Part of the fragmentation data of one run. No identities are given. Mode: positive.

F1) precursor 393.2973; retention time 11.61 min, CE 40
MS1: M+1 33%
56.966;2%
84.960;13%
98.975;1%
102.970;1%
130.933;1%
158.928;16%
158.997;1%
176.938;5%
186.923;6%
194.948;1%
204.934;5%
214.918;9%
215.950;3%
222.944;1%
232.901;1%
232.928;29%
233.932;1%
246.944;3%
250.939;13%
264.954;1%
281.173;1%
283.194;1%
300.953;1%
319.193;3%
337.205;2%
339.116;1%
346.908;2%
348.257;1%
362.886;2%
364.251;1%
364.919;1%
366.267;3%
377.760;14%
378.263;3%
380.898;1%
393.297;100%

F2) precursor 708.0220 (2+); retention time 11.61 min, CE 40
125.000;16%
163.015;19%
184.073;11%
188.919;4%
214.449;29%
232.929;7%
295.195;4%
300.944;5%
300.983;4%
313.205;7%
319.194;100%
320.198;14%
321.209;10%
331.218;4%
336.886;4%
337.205;70%
337.274;4%
338.210;9%
339.222;12%
339.290;5%
351.221;8%
360.218;3%
375.222;5%
398.760;14%
399.261;7%
419.256;7%
478.329;91%
478.408;4%
479.334;21%
502.328;28%
503.332;6%
578.791;4%
657.476;18%
658.482;6%
708.023;7%
1076.758;4%

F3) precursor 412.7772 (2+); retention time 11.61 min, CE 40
81.070;13%
84.960;20%
86.097;62%
95.086;14%
125.000;24%
158.928;22%
162.921;14%
163.015;26%
186.923;18%
189.016;14%
214.918;28%
218.911;17%
232.928;60%
236.921;41%
250.938;21%
254.931;17%
282.905;100%
300.918;19%
300.962;18%
301.141;28%
319.194;60%
320.197;21%
321.209;50%
322.213;14%
337.204;45%
338.209;14%
339.220;67%
340.224;20%
362.885;14%
366.878;31%
384.890;17%
398.294;14%
503.332;17%
504.344;53%
505.348;29%
506.360;30%

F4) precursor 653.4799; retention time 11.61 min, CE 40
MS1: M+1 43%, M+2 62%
66.939;1%
67.055;2%
81.070;3%
84.960;2%
86.097;3%
95.086;3%
119.086;2%
158.927;2%
204.933;2%
214.918;3%
232.929;5%
250.941;2%
261.864;1%
290.340;1%
300.951;3%
301.002;2%
317.177;3%
319.193;4%
337.203;3%
424.479;1%
520.111;2%
653.474;100%

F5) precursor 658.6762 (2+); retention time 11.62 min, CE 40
95.086;11%
104.107;12%
125.000;11%
158.928;30%
163.016;12%
180.957;11%
186.923;26%
198.968;12%
204.934;13%
214.593;24%
214.620;26%
214.918;65%
232.928;100%
250.939;32%
300.960;15%
310.914;9%
319.195;21%
320.198;17%
321.210;11%
322.213;9%
337.206;20%
338.208;12%
339.222;20%
340.225;9%
362.887;34%
380.896;26%
474.832;38%
492.846;27%
502.327;15%
575.503;22%
611.897;9%
613.564;13%
741.852;30%
842.524;28%
843.518;11%
972.478;9%

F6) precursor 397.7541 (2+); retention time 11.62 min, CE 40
56.966;10%
57.071;3%
67.055;2%
71.074;6%
71.086;2%
71.953;2%
81.070;2%
83.086;1%
85.102;2%
86.097;37%
95.086;2%
97.968;1%
98.984;2%
109.101;1%
110.976;3%
125.000;12%
128.986;1%
137.000;1%
162.947;1%
163.015;14%
180.957;2%
181.026;2%
184.074;5%
198.968;1%
270.641;2%
295.194;3%
313.205;9%
319.194;100%
331.216;2%
337.204;50%
351.221;7%
360.221;3%
419.255;4%
476.313;2%
478.329;65%
502.329;4%

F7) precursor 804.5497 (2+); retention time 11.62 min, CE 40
111.758;2%
121.101;2%
123.116;2%
124.999;6%
146.982;25%
162.946;2%
163.014;8%
180.957;3%
184.073;4%
221.566;2%
221.588;4%
221.609;2%
272.228;2%
300.965;9%
319.193;4%
337.204;4%
407.208;2%
478.327;6%
502.331;15%
532.369;5%
575.495;3%
599.485;2%
621.486;16%
622.479;3%
649.424;2%
650.431;3%
664.446;3%
745.477;34%
746.477;3%
804.549;100%
1106.801;3%
1107.780;2%
1466.259;2%

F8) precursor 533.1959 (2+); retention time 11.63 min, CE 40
81.070;7%
84.960;11%
86.097;6%
95.086;5%
192.889;5%
214.918;6%
232.928;8%
238.894;7%
250.939;4%
256.904;5%
265.047;7%
274.052;10%
283.057;4%
286.051;5%
295.057;4%
300.980;8%
319.194;32%
320.198;4%
337.205;21%
338.208;4%
354.872;4%
388.082;6%
400.948;4%
455.119;5%
459.178;9%
468.183;6%
473.123;13%
487.192;11%
487.687;5%
509.684;5%
510.193;100%
510.263;6%
510.695;42%
519.199;26%
519.697;10%
711.946;4%

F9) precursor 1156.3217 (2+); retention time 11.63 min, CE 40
159.687;2%
162.947;6%
163.015;13%
177.645;2%
180.958;11%
184.073;9%
198.089;5%
198.967;6%
300.963;18%
319.195;9%
335.182;2%
337.205;7%
443.255;4%
455.669;2%
478.262;3%
478.329;17%
502.329;27%
503.329;5%
575.508;3%
637.413;3%
649.421;8%
649.920;4%
709.884;5%
737.441;5%
777.544;34%
778.044;23%
778.546;3%
786.012;2%
920.499;3%
1028.193;4%
1052.747;4%
1076.746;5%
1156.319;100%
2149.575;3%

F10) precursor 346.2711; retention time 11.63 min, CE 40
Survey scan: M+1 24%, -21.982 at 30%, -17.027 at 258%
56.965;4%
57.071;2%
81.070;2%
84.960;27%
85.963;2%
102.970;2%
158.928;33%
159.932;4%
160.922;5%
176.938;10%
186.923;10%
187.927;2%
188.919;2%
204.933;12%
205.938;2%
206.930;4%
214.917;9%
215.923;3%
216.922;2%
218.950;4%
222.945;3%
224.940;2%
232.928;29%
232.952;2%
233.932;13%
234.927;7%
246.944;3%
250.939;13%
251.942;8%
252.940;4%
300.192;3%
300.975;5%
308.901;2%
329.744;3%
332.929;4%
346.272;100%

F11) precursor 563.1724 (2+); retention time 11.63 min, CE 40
81.070;9%
84.960;36%
86.097;18%
95.086;15%
158.928;28%
186.923;17%
188.919;11%
192.890;11%
204.933;12%
206.930;9%
214.172;52%
214.918;34%
232.928;64%
238.894;12%
250.939;20%
256.904;12%
313.205;17%
314.030;14%
319.194;46%
323.035;16%
327.037;11%
337.204;29%
362.887;16%
400.947;17%
416.045;11%
425.152;12%
443.162;12%
449.149;12%
474.832;17%
489.153;14%
492.841;12%
512.157;24%
517.169;19%
540.169;27%
549.178;20%
563.174;100%

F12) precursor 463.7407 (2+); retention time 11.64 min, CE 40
67.055;12%
71.074;10%
81.070;16%
86.097;57%
95.086;13%
125.000;16%
158.928;9%
163.015;16%
180.957;8%
184.073;7%
213.862;9%
213.888;13%
236.915;17%
267.612;8%
292.905;23%
295.195;8%
309.623;20%
310.915;40%
313.205;16%
319.194;14%
328.925;14%
351.978;16%
369.988;19%
425.152;62%
426.156;8%
440.738;28%
441.239;14%
443.163;62%
444.168;9%
449.151;16%
463.740;100%
467.163;8%
478.328;14%
502.329;62%
503.331;16%
575.504;23%

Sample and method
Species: Triticum aestivum
MS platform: Thermo Q Exactive HF-X Orbitrap
Method: positive polarity, C18
Extract: 80% methanol
Strain: Zhoumai 22
Material: grain
Sample: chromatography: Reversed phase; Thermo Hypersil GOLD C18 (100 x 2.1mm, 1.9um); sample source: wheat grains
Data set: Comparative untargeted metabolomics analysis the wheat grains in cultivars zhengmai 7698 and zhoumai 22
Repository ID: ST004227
